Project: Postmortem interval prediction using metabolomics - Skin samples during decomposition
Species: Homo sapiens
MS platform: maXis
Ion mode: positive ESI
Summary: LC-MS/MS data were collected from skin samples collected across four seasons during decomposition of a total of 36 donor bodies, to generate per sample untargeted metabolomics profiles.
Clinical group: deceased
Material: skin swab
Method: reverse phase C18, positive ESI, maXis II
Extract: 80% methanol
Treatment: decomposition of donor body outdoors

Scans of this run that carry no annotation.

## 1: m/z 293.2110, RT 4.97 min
91.049:25
98.112:22
99.051:36
107.088:36
150.098:31
155.100:27
165.091:32
170.128:40
174.138:26
179.154:28
195.096:35
221.143:23
225.105:22
233.078:48
239.173:22
241.192:38
257.187:26
265.203:25
275.198:69
276.210:46
277.173:35
277.210:100

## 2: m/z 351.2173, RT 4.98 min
97.103:41
107.085:88
151.098:39
163.075:37
179.120:47
181.101:37
194.088:42
207.133:50
226.124:39
239.032:46
241.066:54
260.204:39
273.148:41
275.193:34
281.093:57
283.187:41
333.202:51
333.308:54
337.165:41
341.176:35
349.147:41
349.201:100

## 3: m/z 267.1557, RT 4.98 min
97.062:17
97.901:11
134.088:15
135.041:16
139.109:15
161.102:13
163.073:15
163.129:15
171.112:17
181.112:21
183.113:17
191.090:14
199.010:15
217.063:19
221.169:12
224.044:17
235.087:13
249.189:32
251.152:17
267.155:100

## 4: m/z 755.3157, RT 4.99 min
95.041:9
142.041:10
182.120:11
185.072:9
185.110:12
193.123:12
195.122:18
213.124:10
253.130:14
253.153:10
417.055:16
444.217:9
455.207:16
575.244:15
635.292:11
695.242:20
695.291:32
696.192:9
696.299:12
753.362:13
753.451:10
755.312:100

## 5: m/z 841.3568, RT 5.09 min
169.098:7
176.073:5
196.101:5
245.122:5
279.169:9
335.181:5
339.193:5
340.198:6
361.169:5
383.147:5
421.220:5
481.221:5
541.233:11
601.250:7
601.286:5
721.245:5
721.316:7
722.326:6
781.249:6
781.316:18
782.319:7
841.350:100

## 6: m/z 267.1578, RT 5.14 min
85.103:58
97.063:100
105.036:42
127.065:50
155.029:38
162.093:41
169.126:69
171.101:38
181.107:42
183.039:34
197.016:49
219.053:48
223.147:63
227.050:27
233.190:34
247.121:37
249.167:37
250.147:57
250.230:29
251.232:49
265.107:34

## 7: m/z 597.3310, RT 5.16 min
85.066:24
115.077:24
130.052:19
133.089:23
229.146:18
233.074:22
245.133:21
251.206:19
279.140:22
283.109:18
311.120:20
335.176:19
338.121:21
351.215:30
385.157:30
389.169:35
409.221:28
531.244:22
577.310:19
594.348:27
595.347:100
597.328:67

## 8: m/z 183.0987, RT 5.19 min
97.870:51
107.033:100
153.967:30
156.970:45

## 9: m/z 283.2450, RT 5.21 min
95.091:37
97.101:32
99.083:43
109.105:38
117.074:29
125.100:30
159.127:35
161.134:31
163.074:30
167.171:29
175.137:29
176.133:44
177.073:44
187.146:100
189.123:41
209.152:28
215.187:30
241.196:34
247.243:37
248.171:34
249.194:46
265.151:29

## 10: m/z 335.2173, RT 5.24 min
95.076:1
101.062:1
123.084:1
123.109:1
149.057:2
150.056:1
155.127:1
161.042:1
167.101:1
177.164:1
187.101:1
196.103:1
200.972:1
253.910:1
257.048:1
267.002:1
276.229:1
279.230:1
299.172:1
299.221:1
317.212:1
335.217:100

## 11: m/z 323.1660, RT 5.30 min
123.073:16
135.122:19
136.923:15
153.089:22
160.041:15
161.068:16
163.095:15
165.039:15
176.085:48
220.267:22
224.975:22
237.084:14
243.078:17
247.234:18
305.222:23
305.272:21
306.217:29
307.195:16
321.021:18
321.111:100
321.197:37
323.168:52

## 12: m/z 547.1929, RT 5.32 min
149.062:7
160.066:5
233.077:18
239.050:5
243.093:6
263.099:5
283.150:5
299.162:5
307.172:6
311.039:6
315.157:6
323.182:5
335.159:6
337.014:5
337.063:14
337.105:100
338.070:8
338.107:23
343.191:6
370.206:5
545.266:11
545.331:10

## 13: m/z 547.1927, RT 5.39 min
135.106:3
136.093:4
149.052:5
201.073:4
233.070:22
234.085:10
291.124:4
295.209:4
299.070:3
336.985:5
337.033:6
337.105:100
337.155:3
338.105:30
343.235:4
383.230:4
407.035:4
510.379:3
529.305:4
531.343:3
545.310:7
545.358:10

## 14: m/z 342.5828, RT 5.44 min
105.035:63
127.113:4
136.939:4
141.079:4
149.058:51
156.103:4
163.076:100
164.078:10
179.000:4
179.175:4
194.978:4
238.998:10
264.995:7
265.991:3
278.759:4
280.995:4
281.033:6
282.962:4
283.022:20
285.031:5
285.058:3
325.218:4

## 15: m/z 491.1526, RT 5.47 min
105.004:16
105.034:100
135.125:16
149.054:22
166.029:20
177.134:25
179.062:19
267.041:32
285.049:17
285.071:25
291.195:15
334.092:68
335.089:16
335.160:15
347.143:17
355.203:36
371.072:16
389.090:27
402.118:18
475.092:52
476.109:24
489.313:26

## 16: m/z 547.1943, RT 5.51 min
233.049:3
233.075:21
337.102:100
338.100:14
339.112:4
371.276:3
545.294:5
545.343:6

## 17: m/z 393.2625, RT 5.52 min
141.095:7
167.024:9
191.148:6
211.111:6
227.129:5
233.088:6
261.053:4
275.225:6
295.147:7
321.206:7
331.184:6
331.262:5
335.068:8
335.123:5
335.171:8
347.242:5
350.094:9
371.073:5
373.242:8
374.247:6
377.318:9
393.260:100

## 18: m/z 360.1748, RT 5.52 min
105.035:24
149.066:12
161.082:8
163.037:18
163.074:100
164.084:9
172.129:11
173.122:7
178.995:7
195.135:7
197.013:7
207.090:7
208.058:10
215.008:7
217.072:7
241.151:6
267.054:14
277.222:6
279.243:8
325.214:7
328.196:10
343.152:11

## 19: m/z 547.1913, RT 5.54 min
183.106:4
191.078:3
213.113:3
227.172:3
231.118:3
233.081:17
234.078:4
235.204:3
245.091:3
275.196:4
293.086:5
301.159:3
335.219:6
337.020:3
337.104:100
337.181:4
338.106:20
486.313:4
545.008:4
545.089:3
545.319:7
545.357:11

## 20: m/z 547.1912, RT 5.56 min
93.069:4
95.083:5
96.093:4
107.083:4
151.108:4
184.061:4
202.137:4
203.140:4
233.076:19
234.077:11
245.130:8
277.145:5
333.168:4
337.105:100
337.235:8
338.105:24
339.188:5
353.205:4
356.221:7
543.393:4
545.330:10
547.194:5

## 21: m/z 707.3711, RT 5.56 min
167.107:3
183.122:4
323.204:3
324.325:3
335.211:4
337.045:4
337.102:36
337.234:18
338.109:8
353.270:4
365.130:19
366.118:3
366.148:3
367.267:4
389.224:3
391.263:3
393.259:100
394.257:25
395.253:3
687.401:3
687.522:5
705.536:10

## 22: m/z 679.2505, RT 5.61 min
337.102:53
338.107:13
365.136:100
366.142:20
367.149:4

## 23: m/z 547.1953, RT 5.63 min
109.103:3
167.207:3
233.051:4
233.078:12
337.103:100
338.111:17
389.189:4
514.333:3
545.164:6
545.254:4

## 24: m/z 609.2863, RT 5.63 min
213.056:19
223.069:41
235.082:20
247.116:21
251.062:22
261.126:28
267.099:26
267.163:28
279.142:37
293.123:21
294.130:19
309.114:29
337.105:27
397.261:18
515.230:19
516.234:21
532.252:21
533.237:19
573.262:94
574.261:53
591.260:100
592.271:41

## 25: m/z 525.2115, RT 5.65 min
96.054:5
127.037:5
149.060:9
191.058:5
203.142:6
207.141:5
209.149:5
231.058:6
231.107:5
237.146:8
261.114:16
295.214:5
305.097:13
306.097:6
337.083:6
389.055:7
403.137:10
405.174:6
506.377:6
523.289:6
523.322:6
525.213:100

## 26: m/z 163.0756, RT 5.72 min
105.032:31
105.945:3
119.048:20
131.050:5
163.073:100

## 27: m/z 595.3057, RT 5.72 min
153.076:17
158.071:18
223.072:25
235.116:37
263.111:20
263.148:30
266.144:16
279.082:19
281.132:19
297.152:23
331.087:17
365.120:45
371.211:20
411.185:22
559.285:100
560.286:44
561.289:23
577.285:32
578.308:25
593.327:24
593.373:20
595.298:17

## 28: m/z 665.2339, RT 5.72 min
133.087:3
337.105:53
338.110:9
351.026:4
351.117:100
352.123:22
353.128:4

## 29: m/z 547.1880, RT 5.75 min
177.112:4
193.196:5
233.054:5
233.081:12
234.075:4
259.210:4
290.198:5
316.166:4
333.168:4
337.102:100
338.107:15
339.123:4
351.156:4
351.187:5
373.207:4
387.241:4
401.200:4
431.284:5
544.267:5
545.187:5
545.299:4
545.346:5

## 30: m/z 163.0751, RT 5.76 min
105.009:12
105.032:29
119.052:5
163.073:100
